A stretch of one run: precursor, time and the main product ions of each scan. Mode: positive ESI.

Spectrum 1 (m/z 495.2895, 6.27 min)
strong (>30%): 425.156 437.172 479.193
medium (5-30%): 287.085 298.087 409.135 426.134 427.151 432.210 433.184 436.068 438.136 439.253 458.212 460.205 461.106 472.386 472.963 476.239 477.161 478.086 480.208

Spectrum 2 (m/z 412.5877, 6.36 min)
strong (>30%): 397.286
medium (5-30%): 141.023 169.058 171.074 173.069 193.077 206.030 207.225 212.990 234.158 246.959 251.163 253.151 267.112 341.367 375.089 378.241 382.225 393.175 394.255 396.313 398.262

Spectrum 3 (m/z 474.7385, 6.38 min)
strong (>30%): 311.145 437.253 439.246 455.235 457.215
medium (5-30%): 253.134 265.135 281.147 283.131 297.074 312.232 323.108 345.184 351.202 357.135 369.130 419.220 421.217 422.225 440.249 456.204 458.284

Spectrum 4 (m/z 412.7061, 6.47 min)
strong (>30%): 393.204 395.199 396.265 397.278
medium (5-30%): 126.143 145.057 150.095 157.019 207.036 208.997 251.277 267.160 272.101 337.325 341.186 365.148 367.152 375.057 385.164 394.337 398.267 410.339

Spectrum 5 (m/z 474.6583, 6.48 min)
strong (>30%): 437.232 439.213 455.212 456.231 457.227
medium (5-30%): 281.087 283.111 299.117 309.204 311.150 327.146 339.154 367.145 369.194 385.173 397.207 403.207 419.230 421.233 427.209 438.227 458.285

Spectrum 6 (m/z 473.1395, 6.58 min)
strong (>30%): 345.130 437.215 453.242 455.237 456.212
medium (5-30%): 279.097 281.135 299.121 309.201 315.140 325.199 327.106 346.145 349.134 401.201 409.259 417.167 419.230 435.237 436.282 438.164 454.188

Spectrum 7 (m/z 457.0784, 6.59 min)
strong (>30%): 403.254 421.205 437.212 439.245
medium (5-30%): 207.081 271.099 279.094 281.140 283.175 293.118 299.093 311.118 315.126 361.196 377.150 385.254 404.259 419.247 420.244 422.216 438.267 440.285

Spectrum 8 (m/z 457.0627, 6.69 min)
strong (>30%): 419.201 421.240 437.225 438.215 439.211
medium (5-30%): 279.062 281.087 283.091 297.150 299.120 309.135 311.123 321.164 323.136 329.180 351.150 352.188 367.144 369.192 403.251 422.212 440.192

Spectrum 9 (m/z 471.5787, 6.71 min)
strong (>30%): 435.181 453.174 455.239
medium (5-30%): 187.095 189.106 253.142 279.080 281.110 295.090 297.135 323.164 345.094 355.199 365.176 383.157 401.187 407.209 417.246 419.228 437.221 452.172 454.206

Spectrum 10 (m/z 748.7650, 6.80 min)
strong (>30%): 602.356 603.311
medium (5-30%): 380.368 604.450 688.371 689.373
weak (<5%): 366.360 381.320 389.147 398.325 399.408 442.273 454.306 482.252 496.053 586.316 674.290 690.395 729.459 730.741 732.354 746.493

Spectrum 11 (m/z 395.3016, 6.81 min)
strong (>30%): 377.266
medium (5-30%): 331.283 332.273 349.279 350.314 378.288
weak (<5%): 126.071 150.160 152.133 347.238 379.209 381.219

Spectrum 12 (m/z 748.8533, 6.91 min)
strong (>30%): 602.360 603.308 688.424
medium (5-30%): 380.332 398.349 604.334 689.451 729.141 730.319
weak (<5%): 366.276 381.359 441.228 467.108 471.194 498.251 528.114 690.226 699.170 700.248 728.836 731.266 732.320

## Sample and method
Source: Fungi
Mass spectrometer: amaZon X
Study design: Crude extracts of many fungal strains isolated from plant root endosphere were profiled by UPLC-ESI-MS/MS for chemotaxonomy. Each run is a different strain in pure culture.
Preparation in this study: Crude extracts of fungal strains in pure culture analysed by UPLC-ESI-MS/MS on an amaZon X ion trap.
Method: UPLC-ESI-MS/MS, amaZon X
Setting: root endosphere isolate
Material: crude extract of pure fungal culture
Data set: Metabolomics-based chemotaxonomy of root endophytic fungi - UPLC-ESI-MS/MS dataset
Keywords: Endophytes, Fungi
MassIVE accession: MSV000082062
